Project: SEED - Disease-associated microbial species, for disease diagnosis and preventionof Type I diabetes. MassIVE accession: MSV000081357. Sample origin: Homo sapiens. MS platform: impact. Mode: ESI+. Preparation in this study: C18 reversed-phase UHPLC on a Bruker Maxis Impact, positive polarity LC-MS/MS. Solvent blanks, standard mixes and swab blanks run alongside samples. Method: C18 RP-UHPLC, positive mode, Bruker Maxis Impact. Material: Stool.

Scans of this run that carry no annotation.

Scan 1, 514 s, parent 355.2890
```text
355.289,1000
354.416,257
355.420,128
354.374,26
```

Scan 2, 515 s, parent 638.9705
```text
175.136,1000
637.445,970
117.093,968
447.300,960
389.258,958
313.204,819
325.207,773
505.347,702
635.427,694
621.429,665
563.387,583
331.213,526
186.128,488
636.434,468
305.163,422
233.175,395
337.110,386
157.107,335
```

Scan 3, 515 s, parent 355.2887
```text
355.288,1000
177.008,37
```

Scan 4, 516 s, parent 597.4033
```text
597.403,1000
574.399,71
261.137,49
595.421,39
574.898,38
594.412,22
595.347,21
283.158,18
87.045,17
262.138,17
594.499,16
575.401,15
167.073,9
470.268,9
564.375,9
575.910,9
594.359,9
545.381,8
```

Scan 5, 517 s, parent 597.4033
```text
597.403,1000
261.135,75
574.399,61
574.907,47
595.430,43
594.418,19
595.903,14
87.046,13
337.118,13
575.404,13
594.911,13
485.351,13
283.159,12
575.896,12
545.376,12
545.881,12
297.291,12
386.392,11
```

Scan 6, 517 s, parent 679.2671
```text
365.143,1000
337.111,473
677.460,246
366.147,215
641.955,110
338.114,100
536.547,63
642.450,55
641.451,43
676.464,43
676.516,35
675.482,31
675.961,29
537.550,28
```

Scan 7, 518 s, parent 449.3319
```text
449.333,1000
447.298,94
446.408,62
260.040,44
165.093,42
446.322,42
147.119,38
```

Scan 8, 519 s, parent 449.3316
```text
449.333,1000
447.305,121
446.409,62
447.360,50
446.320,49
447.403,48
```

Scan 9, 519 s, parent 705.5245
```text
705.526,1000
365.143,523
184.076,244
366.146,104
703.478,102
702.465,49
542.457,45
702.520,40
337.110,34
465.341,25
226.960,22
367.149,20
703.789,18
438.304,16
261.117,16
686.467,16
371.250,14
651.349,14
```

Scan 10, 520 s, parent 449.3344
```text
449.333,1000
447.346,55
447.311,53
446.317,44
446.401,28
447.403,27
362.268,23
```

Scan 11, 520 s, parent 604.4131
```text
604.411,1000
365.142,234
601.462,73
261.112,65
366.147,64
602.435,57
602.389,42
428.239,33
90.980,31
601.891,26
507.268,24
101.059,22
602.538,18
602.903,18
602.070,16
337.110,13
443.277,13
601.248,12
```

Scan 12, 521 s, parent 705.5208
```text
705.525,1000
365.142,641
184.076,621
542.451,434
703.461,152
703.500,150
543.453,130
366.147,122
702.546,99
158.084,99
702.514,89
702.473,81
540.471,71
670.980,60
176.095,58
670.476,55
703.959,47
140.073,45
```

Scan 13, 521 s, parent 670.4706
```text
670.469,1000
667.526,98
668.533,66
667.460,59
668.462,54
667.895,24
640.446,23
641.444,22
668.374,22
667.959,20
668.948,20
175.136,18
355.292,14
563.385,14
337.108,14
401.242,14
389.253,12
267.165,12
```

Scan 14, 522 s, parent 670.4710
```text
670.470,1000
667.524,34
667.457,25
667.397,19
668.477,18
668.528,13
117.093,10
365.143,10
640.438,10
175.135,9
668.939,9
668.420,9
337.118,9
261.120,8
389.263,8
667.917,8
621.421,8
355.294,7
```

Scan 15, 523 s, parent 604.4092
```text
604.412,1000
365.143,220
601.445,112
261.113,106
602.445,54
366.142,35
101.062,24
602.385,24
337.118,16
601.912,16
428.237,13
```

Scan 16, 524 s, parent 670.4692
```text
670.470,1000
667.523,12
668.522,9
667.451,9
668.398,9
667.409,8
117.093,7
668.461,7
186.129,6
389.257,6
```

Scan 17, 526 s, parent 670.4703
```text
670.470,1000
117.093,8
175.136,7
505.344,7
389.255,7
447.301,6
667.522,6
667.445,5
```

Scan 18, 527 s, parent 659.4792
```text
117.093,1000
657.503,877
447.302,729
389.259,643
505.342,634
563.386,536
175.136,476
313.207,408
305.164,381
621.432,346
331.215,326
233.178,296
626.425,266
656.452,261
186.128,240
371.249,203
255.160,197
506.346,192
```

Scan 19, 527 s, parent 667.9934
```text
175.135,1000
447.302,826
117.093,762
524.515,650
389.259,561
505.342,556
665.459,527
563.390,461
621.428,447
186.127,446
233.178,443
666.474,406
664.471,314
666.442,277
525.516,273
157.105,270
313.202,229
```

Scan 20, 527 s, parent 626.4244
```text
626.424,1000
623.045,490
624.047,120
624.597,62
541.023,54
603.423,43
603.927,34
623.368,30
604.426,29
622.039,23
624.433,20
622.930,18
623.469,17
559.031,16
623.869,15
624.378,15
540.016,15
337.112,14
```

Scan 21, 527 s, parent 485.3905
```text
485.391,1000
482.444,66
483.353,52
483.450,48
```

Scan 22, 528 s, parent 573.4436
```text
573.446,1000
337.111,244
261.114,179
571.422,98
365.142,88
338.109,55
257.034,39
570.452,36
571.714,16
258.038,16
262.116,16
149.137,16
366.149,15
557.468,15
279.233,14
339.117,13
239.025,13
173.141,12
```

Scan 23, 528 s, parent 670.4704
```text
670.471,1000
407.214,8
117.093,8
389.258,7
175.136,7
447.303,7
505.346,6
563.387,6
```

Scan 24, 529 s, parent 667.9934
```text
117.093,1000
447.301,868
665.501,740
175.135,727
505.343,695
389.260,555
563.388,518
621.436,516
233.179,472
524.520,471
664.484,398
331.216,352
666.452,311
622.428,299
313.207,289
186.129,273
365.143,263
666.414,260
```

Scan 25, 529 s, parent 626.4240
```text
626.425,1000
623.044,674
624.046,192
624.594,77
541.018,65
603.424,54
603.928,51
623.434,47
622.048,31
319.315,29
604.427,29
624.461,26
478.999,23
623.941,22
559.033,22
478.002,21
624.737,20
394.982,18
```

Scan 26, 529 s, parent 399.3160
```text
399.317,1000
397.338,301
261.116,24
```

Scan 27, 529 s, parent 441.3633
```text
441.362,1000
438.514,222
438.406,175
439.371,95
439.509,93
389.183,62
438.349,56
439.336,51
439.416,48
233.085,47
121.105,40
```

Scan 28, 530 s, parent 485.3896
```text
485.390,1000
483.353,122
482.443,62
483.440,34
447.337,16
482.381,14
```

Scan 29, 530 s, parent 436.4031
```text
436.402,1000
434.328,10
151.127,8
433.309,8
```

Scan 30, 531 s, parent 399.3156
```text
399.317,1000
397.336,300
261.116,40
129.990,38
```

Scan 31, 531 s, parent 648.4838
```text
337.111,1000
338.114,125
645.502,58
646.510,33
646.439,21
```

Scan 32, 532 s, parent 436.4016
```text
436.401,1000
151.125,19
419.342,13
287.241,8
163.119,8
434.330,8
233.195,8
159.117,7
173.129,7
133.101,7
109.066,7
```

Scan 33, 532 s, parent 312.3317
```text
149.062,1000
312.332,649
105.035,287
310.322,62
88.078,55
```

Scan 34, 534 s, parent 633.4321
```text
633.432,1000
631.435,201
226.957,61
101.062,51
630.429,47
608.395,36
630.495,29
631.349,24
608.057,24
337.113,23
158.967,19
365.143,17
233.080,16
631.534,16
608.726,16
359.222,12
```

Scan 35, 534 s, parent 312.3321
```text
312.332,1000
149.062,576
105.035,217
88.077,79
310.315,45
150.066,43
310.218,31
```

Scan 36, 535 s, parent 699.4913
```text
699.491,1000
459.332,97
697.477,34
460.334,25
696.454,23
261.113,21
184.076,18
697.977,15
696.781,13
447.303,12
349.190,11
117.092,11
696.118,10
311.299,10
175.137,9
459.286,8
337.110,8
696.969,8
```

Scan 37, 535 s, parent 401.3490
```text
399.316,1000
401.348,238
95.088,68
398.347,65
175.113,59
157.103,46
163.119,45
383.333,42
149.134,35
337.108,35
107.086,34
159.123,33
399.225,33
135.122,30
81.072,27
191.182,24
285.267,24
384.340,24
```

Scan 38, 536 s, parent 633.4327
```text
633.432,1000
631.436,258
226.957,75
630.428,62
631.375,41
101.061,37
608.724,37
630.934,35
608.389,34
158.965,21
608.048,20
365.150,17
630.548,15
```

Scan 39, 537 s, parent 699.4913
```text
699.491,1000
117.092,11
697.481,11
175.136,10
447.301,9
389.258,7
697.978,6
563.386,6
696.442,6
```

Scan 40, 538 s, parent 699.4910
```text
699.491,1000
175.136,8
117.092,7
505.347,7
447.301,7
563.384,6
697.477,6
389.259,6
696.471,5
```

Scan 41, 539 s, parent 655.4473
```text
655.446,1000
338.114,311
337.111,311
653.450,71
339.117,52
632.439,45
632.945,42
652.432,40
652.085,36
652.946,24
652.756,20
305.160,18
633.446,18
87.046,14
311.298,13
653.088,13
652.519,10
608.728,9
```

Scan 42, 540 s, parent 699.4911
```text
699.491,1000
447.303,8
389.258,7
505.344,7
117.092,7
563.387,6
621.436,6
175.136,6
```

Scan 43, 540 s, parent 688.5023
```text
686.466,1000
686.968,796
447.300,226
117.093,189
389.260,187
505.345,176
175.137,132
621.430,132
563.388,111
679.472,101
233.179,95
313.203,85
331.214,76
157.106,66
371.245,61
685.514,60
680.474,59
157.125,57
```

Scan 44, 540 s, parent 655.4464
```text
655.446,1000
338.115,314
337.111,277
339.115,63
653.448,59
652.433,51
632.442,45
632.946,29
652.756,27
620.425,25
652.938,25
652.088,20
633.442,17
311.305,14
653.087,13
305.166,12
620.934,12
652.562,8
```

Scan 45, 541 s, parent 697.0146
```text
447.299,1000
117.094,988
505.344,959
389.260,872
175.135,819
563.389,730
695.479,682
186.128,554
621.429,535
679.470,514
694.471,493
693.475,485
233.181,435
157.107,415
664.448,347
313.202,306
564.394,301
331.215,291
```

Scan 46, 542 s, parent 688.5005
```text
686.466,1000
389.258,654
505.343,650
117.093,637
686.969,560
447.303,531
621.429,472
563.384,465
175.135,418
679.471,394
313.206,300
331.215,293
233.179,240
685.492,204
622.437,198
371.247,185
186.128,170
448.304,167
```

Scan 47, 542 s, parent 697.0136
```text
447.303,1000
505.343,801
117.093,793
563.388,726
389.259,706
695.480,647
693.467,569
175.136,534
694.471,468
664.451,447
621.429,404
186.127,397
679.474,350
233.180,326
664.951,325
157.106,308
331.217,260
371.251,237
```

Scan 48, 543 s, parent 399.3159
```text
399.316,1000
397.303,38
```

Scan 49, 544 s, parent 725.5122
```text
725.510,1000
723.504,90
723.403,64
722.485,59
722.816,50
723.149,41
496.339,38
447.304,37
409.275,36
699.490,36
723.824,30
525.363,29
389.257,27
621.344,26
722.134,26
467.322,26
505.347,25
679.475,21
```

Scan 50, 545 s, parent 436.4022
```text
436.402,1000
149.098,12
287.238,12
434.389,10
434.347,9
95.086,7
175.146,7
434.444,7
```

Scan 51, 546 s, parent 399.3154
```text
399.315,1000
135.120,46
161.136,35
261.118,26
```

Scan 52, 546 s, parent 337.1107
```text
337.110,1000
335.188,111
298.322,20
```

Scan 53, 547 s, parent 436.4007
```text
436.402,1000
162.131,16
434.267,12
233.157,11
434.390,11
149.097,11
433.266,9
```

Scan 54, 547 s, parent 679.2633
```text
365.143,1000
337.110,419
677.460,364
366.146,235
338.113,102
676.457,42
538.529,40
677.541,27
367.147,24
243.103,22
339.122,20
676.547,20
```

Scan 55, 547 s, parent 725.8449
```text
725.848,1000
723.407,120
593.342,59
621.337,57
723.497,56
722.812,44
117.093,41
723.153,35
599.436,33
679.477,29
505.341,29
622.341,27
447.302,27
467.316,24
389.261,22
723.816,22
722.485,21
525.360,20
```

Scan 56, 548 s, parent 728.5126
```text
728.513,1000
725.846,427
725.509,375
726.180,268
726.516,151
724.981,99
726.850,53
725.989,24
724.484,13
117.093,10
447.301,9
599.441,9
```

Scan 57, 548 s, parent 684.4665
```text
684.467,1000
680.953,156
681.457,140
681.613,68
366.145,54
661.463,34
681.959,33
661.964,33
682.616,29
365.143,28
367.144,26
682.477,23
680.606,22
338.115,20
337.111,19
339.116,17
87.047,14
680.450,13
```

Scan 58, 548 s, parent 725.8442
```text
725.846,1000
723.409,109
621.337,70
447.300,59
723.498,56
389.257,38
723.154,38
186.127,37
496.335,37
117.092,35
593.339,33
563.384,33
175.137,31
679.468,31
233.181,28
467.326,27
438.292,26
722.485,26
```

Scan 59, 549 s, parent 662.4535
```text
662.454,1000
659.442,469
658.945,450
659.513,236
599.440,159
660.523,133
660.464,125
659.943,106
101.061,45
621.424,42
337.111,36
233.085,33
403.215,25
```

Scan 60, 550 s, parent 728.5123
```text
728.513,1000
725.846,192
725.510,166
726.180,124
726.515,70
724.982,44
726.850,28
725.983,13
389.259,9
447.300,9
505.340,8
175.134,6
563.388,6
117.092,6
621.432,5
```
